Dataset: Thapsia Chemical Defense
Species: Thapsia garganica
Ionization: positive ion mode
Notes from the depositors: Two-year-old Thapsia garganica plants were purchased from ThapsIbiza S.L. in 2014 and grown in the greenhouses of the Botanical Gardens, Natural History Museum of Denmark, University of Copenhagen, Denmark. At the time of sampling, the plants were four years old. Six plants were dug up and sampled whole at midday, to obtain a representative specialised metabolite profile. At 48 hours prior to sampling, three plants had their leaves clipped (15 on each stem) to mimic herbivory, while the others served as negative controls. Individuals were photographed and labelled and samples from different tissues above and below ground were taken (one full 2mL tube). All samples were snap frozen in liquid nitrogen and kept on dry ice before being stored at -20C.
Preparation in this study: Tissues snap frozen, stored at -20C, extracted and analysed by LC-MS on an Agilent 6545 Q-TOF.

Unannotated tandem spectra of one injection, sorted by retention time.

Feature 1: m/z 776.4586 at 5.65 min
| m/z | rel. int. |
|---|---|
| 46.065 | 100 |
| 197.132 | 3 |
| 225.125 | 4 |
| 241.121 | 4 |
| 283.131 | 13 |
| 325.240 | 13 |

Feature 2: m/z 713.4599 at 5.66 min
| m/z | rel. int. |
|---|---|
| 46.065 | 5 |
| 104.108 | 8 |
| 134.981 | 3 |
| 184.073 | 21 |
| 187.036 | 6 |
| 413.246 | 4 |
| 436.151 | 4 |
| 546.021 | 3 |
| 549.413 | 100 |
| 550.419 | 8 |
| 713.458 | 59 |

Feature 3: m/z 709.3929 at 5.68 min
| m/z | rel. int. |
|---|---|
| 134.982 | 7 |
| 323.162 | 9 |
| 325.238 | 4 |
| 365.230 | 22 |
| 385.163 | 100 |
| 386.166 | 5 |
| 709.395 | 14 |

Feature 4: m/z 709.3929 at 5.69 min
| m/z | rel. int. |
|---|---|
| 87.045 | 1 |
| 186.215 | 1 |
| 264.165 | 1 |
| 323.182 | 1 |
| 385.161 | 2 |
| 417.152 | 2 |
| 447.218 | 1 |
| 464.297 | 1 |
| 546.416 | 1 |
| 611.468 | 1 |
| 709.392 | 100 |

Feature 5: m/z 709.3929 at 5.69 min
| m/z | rel. int. |
|---|---|
| 46.064 | 2 |
| 60.043 | 2 |
| 134.982 | 2 |
| 315.196 | 1 |
| 323.162 | 3 |
| 365.228 | 1 |
| 385.162 | 9 |
| 453.236 | 1 |
| 575.527 | 1 |
| 597.482 | 4 |
| 619.107 | 1 |
| 622.377 | 1 |
| 665.405 | 1 |
| 677.435 | 1 |
| 691.427 | 1 |
| 709.392 | 100 |

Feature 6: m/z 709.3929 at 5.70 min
| m/z | rel. int. |
|---|---|
| 43.056 | 4 |
| 57.069 | 7 |
| 81.034 | 4 |
| 95.085 | 4 |
| 101.061 | 4 |
| 111.080 | 4 |
| 121.101 | 4 |
| 133.100 | 3 |
| 135.119 | 4 |
| 223.205 | 4 |
| 269.214 | 3 |
| 323.162 | 19 |
| 341.174 | 3 |
| 365.229 | 24 |
| 366.228 | 3 |
| 385.163 | 100 |
| 386.164 | 8 |
| 597.486 | 4 |
| 666.429 | 4 |
| 709.391 | 22 |

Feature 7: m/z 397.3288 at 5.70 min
| m/z | rel. int. |
|---|---|
| 45.032 | 77 |
| 70.072 | 100 |
| 79.054 | 68 |
| 120.918 | 15 |
| 163.005 | 96 |
| 163.035 | 14 |
| 386.765 | 82 |
| 395.469 | 5 |

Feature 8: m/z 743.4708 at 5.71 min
| m/z | rel. int. |
|---|---|
| 549.412 | 100 |
| 550.415 | 7 |
| 743.470 | 90 |

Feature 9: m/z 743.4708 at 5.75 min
| m/z | rel. int. |
|---|---|
| 42.041 | 10 |
| 67.052 | 4 |
| 81.070 | 19 |
| 83.084 | 12 |
| 123.114 | 17 |
| 281.048 | 16 |
| 323.127 | 9 |
| 370.163 | 7 |
| 462.206 | 6 |
| 498.723 | 5 |
| 549.412 | 99 |
| 549.668 | 4 |
| 549.927 | 5 |
| 550.292 | 6 |
| 550.367 | 4 |
| 559.358 | 8 |
| 645.415 | 6 |
| 645.470 | 10 |
| 697.432 | 15 |
| 739.167 | 5 |
| 743.470 | 100 |

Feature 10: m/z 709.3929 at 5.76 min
| m/z | rel. int. |
|---|---|
| 134.982 | 8 |
| 323.162 | 8 |
| 325.237 | 9 |
| 365.229 | 22 |
| 385.162 | 100 |
| 386.166 | 4 |
| 709.391 | 21 |

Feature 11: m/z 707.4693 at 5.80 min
| m/z | rel. int. |
|---|---|
| 293.215 | 2 |
| 382.129 | 1 |
| 467.273 | 1 |
| 479.250 | 1 |
| 509.420 | 2 |
| 570.244 | 1 |
| 578.524 | 2 |
| 655.445 | 1 |
| 662.445 | 1 |
| 663.384 | 3 |
| 673.471 | 1 |
| 702.650 | 1 |
| 703.438 | 1 |
| 705.601 | 1 |
| 707.471 | 100 |

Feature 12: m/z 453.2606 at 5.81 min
| m/z | rel. int. |
|---|---|
| 44.056 | 100 |
| 215.136 | 4 |
| 300.164 | 26 |
| 300.200 | 3 |
| 338.359 | 25 |
| 340.245 | 8 |

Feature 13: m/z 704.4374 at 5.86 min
| m/z | rel. int. |
|---|---|
| 271.170 | 6 |
| 325.238 | 100 |
| 325.327 | 3 |
| 575.505 | 6 |
| 687.412 | 24 |
| 704.439 | 18 |

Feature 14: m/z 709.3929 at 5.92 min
| m/z | rel. int. |
|---|---|
| 121.102 | 3 |
| 223.206 | 4 |
| 269.211 | 6 |
| 297.182 | 33 |
| 325.238 | 30 |
| 341.173 | 92 |
| 342.175 | 3 |
| 385.163 | 4 |
| 665.403 | 100 |
| 665.530 | 3 |
| 666.405 | 4 |

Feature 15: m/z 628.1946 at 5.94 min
| m/z | rel. int. |
|---|---|
| 73.046 | 6 |
| 147.065 | 5 |
| 149.044 | 5 |
| 223.064 | 39 |
| 266.998 | 4 |
| 281.051 | 14 |
| 297.082 | 11 |
| 341.018 | 14 |
| 355.070 | 100 |
| 356.072 | 4 |
| 371.102 | 79 |
| 372.099 | 5 |
| 429.089 | 23 |
| 445.120 | 10 |

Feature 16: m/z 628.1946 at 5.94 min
| m/z | rel. int. |
|---|---|
| 73.046 | 97 |
| 73.089 | 3 |
| 147.065 | 14 |
| 149.045 | 11 |
| 191.000 | 3 |
| 207.032 | 46 |
| 223.063 | 34 |
| 224.064 | 4 |
| 266.999 | 100 |
| 267.998 | 5 |
| 281.051 | 72 |
| 324.984 | 5 |
| 341.019 | 25 |
| 355.070 | 34 |
| 356.070 | 5 |

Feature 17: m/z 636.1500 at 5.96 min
| m/z | rel. int. |
|---|---|
| 87.045 | 11 |
| 87.093 | 1 |
| 96.087 | 5 |
| 133.081 | 2 |
| 148.047 | 19 |
| 148.110 | 1 |
| 166.023 | 6 |
| 204.107 | 11 |
| 302.713 | 2 |
| 347.081 | 1 |
| 367.240 | 2 |
| 473.362 | 10 |
| 474.795 | 4 |
| 478.296 | 2 |
| 562.133 | 7 |
| 633.922 | 2 |
| 636.154 | 100 |

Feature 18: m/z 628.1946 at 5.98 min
| m/z | rel. int. |
|---|---|
| 73.047 | 8 |
| 149.044 | 4 |
| 223.064 | 35 |
| 267.000 | 9 |
| 281.052 | 18 |
| 297.083 | 11 |
| 341.019 | 15 |
| 355.071 | 100 |
| 355.164 | 3 |
| 356.072 | 5 |
| 371.101 | 79 |
| 372.103 | 5 |
| 429.089 | 23 |
| 445.121 | 12 |

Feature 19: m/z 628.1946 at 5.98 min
| m/z | rel. int. |
|---|---|
| 73.046 | 100 |
| 73.079 | 4 |
| 147.065 | 6 |
| 149.045 | 8 |
| 207.032 | 39 |
| 223.063 | 25 |
| 266.999 | 83 |
| 267.999 | 5 |
| 268.978 | 4 |
| 281.052 | 49 |
| 341.019 | 21 |
| 355.071 | 33 |
| 356.070 | 3 |

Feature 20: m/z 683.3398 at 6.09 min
| m/z | rel. int. |
|---|---|
| 169.022 | 1 |
| 248.027 | 2 |
| 325.238 | 3 |
| 339.731 | 1 |
| 344.383 | 1 |
| 359.112 | 18 |
| 360.115 | 1 |
| 533.004 | 1 |
| 549.489 | 3 |
| 571.475 | 2 |
| 572.267 | 4 |
| 572.935 | 1 |
| 578.739 | 1 |
| 595.438 | 2 |
| 615.424 | 2 |
| 615.457 | 1 |
| 637.325 | 1 |
| 664.617 | 1 |
| 665.277 | 1 |
| 666.640 | 1 |
| 683.340 | 100 |

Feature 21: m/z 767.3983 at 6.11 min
| m/z | rel. int. |
|---|---|
| 121.102 | 15 |
| 269.208 | 7 |
| 441.150 | 4 |
| 443.168 | 100 |
| 444.172 | 18 |
| 767.399 | 53 |

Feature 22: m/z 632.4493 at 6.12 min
| m/z | rel. int. |
|---|---|
| 71.048 | 3 |
| 81.069 | 4 |
| 97.064 | 4 |
| 97.099 | 5 |
| 121.100 | 4 |
| 137.095 | 4 |
| 137.133 | 4 |
| 139.111 | 5 |
| 205.193 | 4 |
| 223.204 | 7 |
| 269.209 | 10 |
| 308.219 | 100 |
| 309.220 | 9 |
| 325.236 | 23 |
| 432.289 | 4 |
| 632.450 | 66 |

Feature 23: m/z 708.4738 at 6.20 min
| m/z | rel. int. |
|---|---|
| 43.054 | 2 |
| 107.086 | 2 |
| 111.079 | 1 |
| 115.074 | 1 |
| 123.117 | 2 |
| 127.111 | 1 |
| 134.982 | 2 |
| 136.121 | 2 |
| 149.133 | 1 |
| 153.128 | 1 |
| 205.192 | 1 |
| 218.759 | 1 |
| 269.211 | 2 |
| 325.237 | 4 |
| 326.239 | 8 |
| 383.240 | 38 |
| 384.244 | 31 |
| 384.344 | 1 |
| 385.163 | 3 |
| 387.106 | 2 |
| 443.964 | 2 |
| 708.476 | 100 |

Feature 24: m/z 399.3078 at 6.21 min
| m/z | rel. int. |
|---|---|
| 137.838 | 49 |
| 152.079 | 100 |
| 213.953 | 46 |
| 213.982 | 5 |
| 361.394 | 77 |

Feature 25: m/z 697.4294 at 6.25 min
| m/z | rel. int. |
|---|---|
| 87.042 | 6 |
| 101.070 | 8 |
| 186.222 | 53 |
| 341.169 | 6 |
| 385.161 | 12 |
| 423.199 | 3 |
| 653.440 | 100 |
| 654.447 | 10 |
| 679.416 | 3 |
| 697.433 | 38 |

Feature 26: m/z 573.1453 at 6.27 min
| m/z | rel. int. |
|---|---|
| 73.045 | 100 |
| 73.053 | 40 |
| 73.077 | 6 |
| 101.070 | 33 |
| 295.864 | 53 |
| 304.039 | 7 |
| 335.761 | 11 |
| 505.336 | 19 |
| 527.356 | 57 |
| 527.440 | 5 |

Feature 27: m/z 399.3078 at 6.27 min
| m/z | rel. int. |
|---|---|
| 90.187 | 30 |
| 137.096 | 36 |
| 148.432 | 4 |
| 218.663 | 4 |
| 399.302 | 100 |

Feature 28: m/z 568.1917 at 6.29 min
| m/z | rel. int. |
|---|---|
| 139.112 | 20 |
| 219.209 | 6 |
| 223.063 | 37 |
| 224.062 | 4 |
| 242.260 | 6 |
| 251.197 | 5 |
| 281.053 | 30 |
| 298.341 | 6 |
| 355.070 | 20 |
| 371.102 | 100 |
| 371.703 | 6 |
| 371.749 | 4 |
| 372.049 | 5 |
| 372.106 | 16 |
| 445.118 | 9 |
| 449.352 | 7 |
| 503.104 | 44 |
| 504.106 | 15 |
| 515.444 | 14 |
| 519.137 | 51 |
| 519.667 | 8 |
| 534.273 | 4 |

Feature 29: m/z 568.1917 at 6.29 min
| m/z | rel. int. |
|---|---|
| 73.046 | 28 |
| 102.092 | 4 |
| 161.132 | 29 |
| 223.064 | 6 |
| 225.181 | 6 |
| 237.078 | 9 |
| 281.052 | 89 |
| 282.052 | 25 |
| 287.164 | 18 |
| 317.728 | 10 |
| 341.012 | 17 |
| 355.071 | 100 |
| 355.201 | 5 |
| 355.840 | 5 |
| 356.022 | 8 |
| 356.068 | 46 |
| 371.100 | 18 |
| 372.064 | 11 |
| 372.089 | 5 |
| 497.432 | 22 |
| 515.451 | 19 |
| 522.352 | 13 |

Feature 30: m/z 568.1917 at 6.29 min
| m/z | rel. int. |
|---|---|
| 60.044 | 17 |
| 73.047 | 100 |
| 73.088 | 5 |
| 137.134 | 4 |
| 145.091 | 12 |
| 147.064 | 27 |
| 147.193 | 4 |
| 163.068 | 7 |
| 207.033 | 26 |
| 207.068 | 6 |
| 221.082 | 6 |
| 235.990 | 9 |
| 237.081 | 65 |
| 238.807 | 8 |
| 267.001 | 45 |
| 281.052 | 62 |
| 281.260 | 6 |
| 282.269 | 4 |
| 326.965 | 4 |
| 340.197 | 26 |
| 341.024 | 5 |
| 355.069 | 15 |

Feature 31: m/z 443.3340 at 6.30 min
| m/z | rel. int. |
|---|---|
| 74.922 | 3 |
| 443.334 | 100 |

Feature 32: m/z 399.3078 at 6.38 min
| m/z | rel. int. |
|---|---|
| 367.008 | 28 |
| 399.304 | 100 |

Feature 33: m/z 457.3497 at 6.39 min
| m/z | rel. int. |
|---|---|
| 61.063 | 7 |
| 81.071 | 34 |
| 81.111 | 3 |
| 261.131 | 4 |
| 455.265 | 5 |
| 457.352 | 100 |

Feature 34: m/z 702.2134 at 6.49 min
| m/z | rel. int. |
|---|---|
| 73.046 | 9 |
| 167.057 | 5 |
| 223.063 | 37 |
| 266.999 | 13 |
| 281.051 | 32 |
| 297.081 | 18 |
| 298.082 | 5 |
| 341.020 | 19 |
| 355.071 | 75 |
| 355.691 | 4 |
| 356.069 | 7 |
| 371.101 | 100 |
| 371.196 | 4 |
| 372.096 | 5 |
| 415.034 | 5 |
| 429.088 | 74 |
| 430.092 | 7 |
| 445.121 | 45 |
| 446.122 | 5 |
| 489.055 | 3 |
| 503.105 | 5 |
| 573.492 | 6 |

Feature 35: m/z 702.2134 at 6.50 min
| m/z | rel. int. |
|---|---|
| 73.046 | 100 |
| 73.089 | 4 |
| 89.059 | 6 |
| 147.066 | 26 |
| 149.043 | 7 |
| 190.999 | 3 |
| 207.032 | 24 |
| 207.150 | 4 |
| 223.063 | 32 |
| 224.066 | 6 |
| 250.969 | 4 |
| 266.998 | 69 |
| 267.994 | 3 |
| 281.051 | 77 |
| 282.049 | 5 |
| 324.982 | 10 |
| 341.018 | 94 |
| 342.018 | 7 |
| 355.070 | 64 |
| 371.098 | 4 |
| 372.101 | 6 |

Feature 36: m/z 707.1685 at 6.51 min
| m/z | rel. int. |
|---|---|
| 134.979 | 3 |
| 208.031 | 8 |
| 223.070 | 2 |
| 268.996 | 9 |
| 269.997 | 11 |
| 270.080 | 1 |
| 282.051 | 3 |
| 282.757 | 2 |
| 351.960 | 4 |
| 375.075 | 2 |
| 383.201 | 3 |
| 451.262 | 3 |
| 620.276 | 3 |
| 689.420 | 2 |
| 703.062 | 3 |
| 703.401 | 2 |
| 707.170 | 100 |

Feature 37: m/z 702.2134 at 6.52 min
| m/z | rel. int. |
|---|---|
| 89.060 | 14 |
| 149.174 | 8 |
| 167.058 | 14 |
| 223.064 | 31 |
| 266.999 | 7 |
| 281.049 | 31 |
| 283.174 | 14 |
| 295.104 | 5 |
| 297.080 | 27 |
| 341.019 | 43 |
| 355.070 | 74 |
| 371.100 | 100 |
| 372.097 | 11 |
| 373.711 | 4 |
| 415.250 | 9 |
| 429.089 | 88 |
| 429.744 | 4 |
| 445.119 | 34 |
| 446.110 | 10 |
| 447.925 | 4 |
| 503.303 | 16 |
| 673.785 | 6 |

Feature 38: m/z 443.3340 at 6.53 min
| m/z | rel. int. |
|---|---|
| 52.095 | 9 |
| 443.337 | 100 |

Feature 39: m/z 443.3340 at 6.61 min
| m/z | rel. int. |
|---|---|
| 78.616 | 19 |
| 358.871 | 9 |
| 443.337 | 100 |

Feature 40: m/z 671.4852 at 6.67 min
| m/z | rel. int. |
|---|---|
| 60.042 | 30 |
| 120.088 | 40 |
| 120.110 | 7 |
| 322.136 | 7 |
| 385.297 | 19 |
| 389.698 | 8 |
| 391.207 | 14 |
| 490.433 | 12 |
| 501.345 | 9 |
| 503.284 | 11 |
| 517.352 | 14 |
| 532.373 | 18 |
| 541.380 | 9 |
| 542.360 | 32 |
| 542.392 | 78 |
| 543.366 | 100 |
| 544.005 | 7 |
| 544.367 | 12 |
| 583.397 | 28 |
| 654.447 | 14 |
| 654.907 | 9 |
| 671.484 | 74 |

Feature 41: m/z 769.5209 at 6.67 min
| m/z | rel. int. |
|---|---|
| 403.709 | 5 |
| 517.827 | 5 |
| 541.969 | 8 |
| 590.483 | 20 |
| 590.522 | 5 |
| 590.588 | 1 |
| 764.743 | 1 |
| 767.976 | 3 |
| 769.522 | 100 |

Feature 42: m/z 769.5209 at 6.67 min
| m/z | rel. int. |
|---|---|
| 99.076 | 4 |
| 187.225 | 21 |
| 336.258 | 13 |
| 336.333 | 1 |
| 395.365 | 21 |
| 395.441 | 1 |
| 527.071 | 3 |
| 605.476 | 6 |
| 654.438 | 4 |
| 769.525 | 100 |

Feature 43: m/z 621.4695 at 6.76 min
| m/z | rel. int. |
|---|---|
| 71.084 | 38 |
| 101.071 | 100 |
| 101.105 | 17 |
| 186.223 | 52 |
| 262.153 | 65 |
| 262.188 | 6 |
| 262.214 | 5 |
| 313.267 | 28 |
| 365.230 | 41 |
| 365.251 | 10 |
| 549.291 | 21 |
| 591.808 | 41 |
| 591.857 | 8 |
| 618.328 | 5 |

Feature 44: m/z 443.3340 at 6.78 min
| m/z | rel. int. |
|---|---|
| 60.063 | 85 |
| 239.757 | 11 |
| 261.130 | 18 |
| 399.970 | 8 |
| 431.390 | 11 |
| 443.337 | 100 |

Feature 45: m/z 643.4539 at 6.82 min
| m/z | rel. int. |
|---|---|
| 95.083 | 8 |
| 122.126 | 2 |
| 149.134 | 4 |
| 269.212 | 60 |
| 269.275 | 6 |
| 301.921 | 6 |
| 319.224 | 22 |
| 325.238 | 47 |
| 326.049 | 3 |
| 347.223 | 2 |
| 365.192 | 36 |
| 365.294 | 2 |
| 387.255 | 2 |
| 396.310 | 10 |
| 643.455 | 100 |

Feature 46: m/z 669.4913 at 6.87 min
| m/z | rel. int. |
|---|---|
| 118.086 | 8 |
| 144.088 | 13 |
| 155.167 | 1 |
| 225.804 | 4 |
| 331.185 | 5 |
| 359.217 | 9 |
| 666.154 | 3 |
| 669.492 | 100 |

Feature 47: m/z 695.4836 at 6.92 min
| m/z | rel. int. |
|---|---|
| 95.049 | 10 |
| 101.072 | 11 |
| 101.092 | 1 |
| 102.091 | 9 |
| 305.017 | 4 |
| 353.266 | 7 |
| 385.082 | 15 |
| 385.184 | 1 |
| 531.440 | 2 |
| 532.436 | 3 |
| 636.224 | 1 |
| 644.303 | 3 |
| 691.582 | 4 |
| 691.766 | 4 |
| 695.488 | 100 |

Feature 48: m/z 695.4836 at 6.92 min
| m/z | rel. int. |
|---|---|
| 111.043 | 50 |
| 373.235 | 16 |
| 435.293 | 10 |
| 453.300 | 55 |
| 453.342 | 7 |
| 531.446 | 82 |
| 531.815 | 20 |
| 532.435 | 7 |
| 691.012 | 7 |
| 691.730 | 7 |
| 695.487 | 100 |

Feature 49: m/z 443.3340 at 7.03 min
| m/z | rel. int. |
|---|---|
| 217.627 | 11 |
| 443.334 | 100 |

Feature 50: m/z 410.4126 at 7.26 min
| m/z | rel. int. |
|---|---|
| 186.222 | 100 |
| 187.226 | 74 |
| 188.229 | 7 |
| 195.121 | 10 |
| 195.156 | 3 |
| 221.123 | 6 |
| 233.190 | 18 |

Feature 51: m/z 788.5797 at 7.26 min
| m/z | rel. int. |
|---|---|
| 60.044 | 100 |
| 60.084 | 3 |
| 87.043 | 14 |
| 101.069 | 11 |
| 383.440 | 9 |
| 437.335 | 4 |
| 606.736 | 4 |

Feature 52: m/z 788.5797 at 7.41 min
| m/z | rel. int. |
|---|---|
| 60.044 | 100 |
| 60.074 | 4 |
| 102.091 | 29 |
| 135.984 | 16 |
| 575.504 | 5 |

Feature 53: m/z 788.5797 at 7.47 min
| m/z | rel. int. |
|---|---|
| 60.043 | 24 |
| 101.071 | 12 |
| 102.091 | 100 |
| 788.581 | 6 |

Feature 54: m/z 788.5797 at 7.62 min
| m/z | rel. int. |
|---|---|
| 60.044 | 98 |
| 60.082 | 4 |
| 101.070 | 17 |
| 102.091 | 100 |
| 575.504 | 6 |
| 642.950 | 7 |
| 742.412 | 5 |
| 788.578 | 19 |

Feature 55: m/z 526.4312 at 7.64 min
| m/z | rel. int. |
|---|---|
| 45.035 | 32 |
| 221.138 | 10 |
| 283.174 | 87 |
| 313.186 | 16 |
| 327.202 | 91 |
| 327.235 | 17 |
| 327.292 | 4 |
| 327.682 | 3 |
| 327.778 | 6 |
| 327.892 | 14 |
| 328.208 | 17 |
| 507.276 | 13 |
| 526.437 | 100 |

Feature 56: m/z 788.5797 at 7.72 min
| m/z | rel. int. |
|---|---|
| 60.044 | 23 |
| 60.093 | 5 |
| 102.091 | 100 |
| 102.142 | 3 |
| 788.581 | 32 |

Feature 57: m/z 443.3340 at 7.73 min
| m/z | rel. int. |
|---|---|
| 346.264 | 6 |
| 443.334 | 100 |

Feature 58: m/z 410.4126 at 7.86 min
| m/z | rel. int. |
|---|---|
| 117.065 | 10 |
| 130.157 | 43 |
| 131.161 | 24 |
| 186.221 | 53 |
| 187.224 | 100 |

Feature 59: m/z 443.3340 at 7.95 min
| m/z | rel. int. |
|---|---|
| 423.477 | 10 |
| 443.333 | 100 |

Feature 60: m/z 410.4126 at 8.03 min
| m/z | rel. int. |
|---|---|
| 45.032 | 16 |
| 186.221 | 100 |
| 186.814 | 5 |
| 187.148 | 4 |
| 187.225 | 76 |
| 277.218 | 6 |

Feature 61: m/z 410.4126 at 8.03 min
| m/z | rel. int. |
|---|---|
| 74.095 | 24 |
| 130.159 | 42 |
| 186.222 | 100 |
| 186.792 | 3 |
| 187.225 | 93 |
| 197.145 | 6 |

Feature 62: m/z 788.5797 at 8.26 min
| m/z | rel. int. |
|---|---|
| 60.044 | 31 |
| 102.091 | 100 |
| 102.140 | 3 |
| 788.581 | 22 |

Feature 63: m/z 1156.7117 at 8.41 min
| m/z | rel. int. |
|---|---|
| 43.017 | 4 |
| 60.043 | 14 |
| 88.076 | 4 |
| 102.092 | 100 |
| 102.142 | 4 |
| 103.096 | 4 |
| 625.560 | 5 |
| 969.022 | 4 |
| 1097.672 | 10 |
| 1156.715 | 19 |
